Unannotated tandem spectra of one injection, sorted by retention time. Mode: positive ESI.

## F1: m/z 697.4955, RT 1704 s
++ (10-40%):
329.3020; 591.3449; 681.4344; 688.9866; 694.4434; 425.3079; 115.0807; 299.2313; 367.2375; 398.1689; 327.7574; 391.3808; 397.2551; 427.3111; 309.2054; 551.4832; 371.1915; 415.2587; 435.3584; 441.2654; 388.2363; 399.3471; 564.4026; 323.7157; 652.4018; 461.3728; 331.2186; 682.5510; 341.7275; 292.7232; 459.3770; 358.1547
+++ (40-100%):
694.6119; 357.1414; 697.5033; 695.5829

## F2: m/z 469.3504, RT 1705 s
++ (10-40%):
283.1751; 467.5370; 415.3114; 357.1667; 436.2307; 433.3179; 422.3731; 103.0333; 97.0647; 386.1922; 437.4800; 466.5281; 263.2498; 337.1608; 397.3202; 449.2660; 292.1456; 105.0691; 289.2032; 379.2894; 427.1453; 367.1062; 422.1494; 425.1380; 106.0775; 91.0497; 102.0823; 335.0900; 339.2848; 406.3338; 107.0813; 123.0734; 437.3252
+++ (40-100%):
467.3139; 469.3444; 451.3810

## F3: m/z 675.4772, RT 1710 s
++ (10-40%):
329.3091; 265.1578; 399.2434; 660.4680; 327.2036; 547.3369; 309.2040; 601.4160; 134.0885; 363.2076; 485.3113; 274.1772; 355.2497; 306.2385; 672.4891; 292.7307; 120.0827; 425.2920; 583.4127; 107.0855; 130.0394; 540.4103; 308.2886; 115.0818; 295.6863; 364.2678; 282.1947
+++ (40-100%):
330.2057; 537.4886; 659.4745; 673.4808; 291.2246; 331.2142; 525.3706; 305.7440; 285.2829

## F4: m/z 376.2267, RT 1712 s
+ (0-10%):
374.0720; 263.0865; 341.2806; 102.0538; 374.2997; 336.1709; 339.2187; 359.2670; 109.0976; 149.1335; 106.0716; 340.7365; 312.3316; 326.2520; 325.3399; 251.1304; 279.1101; 121.0597; 299.2773; 360.2931; 264.2333; 308.2453; 105.0656; 267.1212; 272.2817; 274.0879; 356.3354; 244.0578; 261.0861; 313.9601; 335.1607; 349.3318
++ (10-40%):
262.0840; 340.2778; 276.0929
+++ (40-100%):
376.2263

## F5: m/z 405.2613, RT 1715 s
++ (10-40%):
124.0764; 369.2478; 119.0881; 344.4214; 111.0865; 101.0519; 334.2735; 321.2951; 127.1133; 276.2133; 335.1591; 280.1919; 377.3155; 109.0964; 371.1524; 129.0205; 297.3168; 388.2379; 115.0517; 281.1116; 281.2388; 296.2402; 259.1588; 263.2480; 369.1593; 387.3187; 150.0215; 346.1737; 371.2837; 402.2346; 123.1136
+++ (40-100%):
149.0268; 403.2815; 353.2725; 121.0266; 288.0863

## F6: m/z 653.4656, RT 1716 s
++ (10-40%):
89.0579; 267.1701; 636.6278; 275.2199; 414.2861; 505.4022; 357.1411; 371.7747; 640.5249; 363.2273; 523.2468; 591.3484; 327.1318; 327.2130; 601.3992; 113.0562; 309.1054; 286.2729; 621.4650; 278.2158
+++ (40-100%):
637.4996; 651.4254; 636.4931; 329.3048; 367.2355; 285.2789; 353.2107; 635.3769; 109.1029; 516.3040; 650.4849; 638.5339; 537.4699; 303.1611; 415.2638; 510.4551

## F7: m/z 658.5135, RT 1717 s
+ (0-10%):
353.2167; 656.4496; 309.1865; 330.2076; 421.3321; 306.7512; 371.2259; 597.4523; 279.1851; 655.5155; 409.3224; 640.5247; 638.4571; 460.2697; 286.2045; 616.4052; 415.2579; 319.2336; 553.4649; 102.0796; 357.1436; 455.3421; 333.0478; 110.0565; 304.2808; 442.2852; 623.5027; 343.2514; 335.2476; 417.2372; 494.3991
++ (10-40%):
459.2794; 642.4867; 315.2835
+++ (40-100%):
658.5050; 641.4814

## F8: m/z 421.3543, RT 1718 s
++ (10-40%):
419.3177; 296.2296; 109.1047; 113.0873; 367.3147; 299.1957; 278.2228; 107.0777; 91.0451; 128.1093; 122.0254; 129.0207; 403.3464; 348.2860; 295.2392; 304.0146; 281.8037; 303.1096; 366.3040; 340.2844; 283.2705; 120.0912; 103.0431; 150.0266; 339.2973; 385.2919; 112.0794; 343.3015; 385.1076; 392.2463; 376.1879; 401.3422
+++ (40-100%):
149.0221; 127.1092; 121.0239; 105.0725

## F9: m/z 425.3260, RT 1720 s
+ (0-10%):
291.2281; 109.0979; 105.0672; 407.3185; 365.1910; 355.2489; 405.3357; 108.0965; 409.3144; 369.1855; 100.0770; 307.2842; 285.2849; 365.0929; 381.3223; 119.0947; 337.2399; 373.2657; 392.3677; 396.3110; 315.3064; 313.2720; 103.0498; 406.3770; 303.2639; 353.2500; 362.2602; 388.2752; 289.2206; 363.2261; 410.2811; 136.0883; 357.1282
++ (10-40%):
391.3445; 149.0244
+++ (40-100%):
423.3016

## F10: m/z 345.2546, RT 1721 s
+ (0-10%):
103.0036
++ (10-40%):
107.0631; 317.1367; 326.2423; 316.1000; 316.2919
+++ (40-100%):
327.2196; 213.0709; 314.1969; 95.0808; 283.2001; 318.1312; 105.0640; 121.1005; 269.0828; 305.1554; 255.1920; 285.2532; 328.3000; 299.1694; 117.0612; 156.1369; 304.1103; 343.2198; 291.2565

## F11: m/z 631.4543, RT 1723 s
+ (0-10%):
105.0712; 297.0835; 631.4451; 109.1018; 269.1661; 335.2503; 539.3912; 309.1833; 629.4712; 357.1447; 481.3412; 399.2346; 95.0798; 355.0698; 431.3968; 628.5070; 291.2299; 265.1654; 353.2329; 337.1936; 300.0641; 355.2081; 133.0846; 320.2372; 301.2552
++ (10-40%):
396.3696; 615.4374; 415.3757; 329.3053; 285.2807; 613.4323; 432.3998; 305.2486
+++ (40-100%):
413.3757; 414.3748; 395.3623

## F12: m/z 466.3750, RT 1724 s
+ (0-10%):
464.5071; 283.1783; 449.3379; 464.3641; 109.0999; 257.2271; 411.3081; 355.3291; 110.1012; 429.3094; 416.3133; 451.3510; 331.2610
++ (10-40%):
256.2299
+++ (40-100%):
255.2300

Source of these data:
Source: Bacteria (unidentified marine isolate)
Instrument: micrOTOF-Q II
Sample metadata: method: C18 reverse phase, ESI positive, micrOTOF-Q II; medium: A1 liquid medium; extract: ethyl acetate; material: bacterial culture extract; insecticidal activity class: C
Project: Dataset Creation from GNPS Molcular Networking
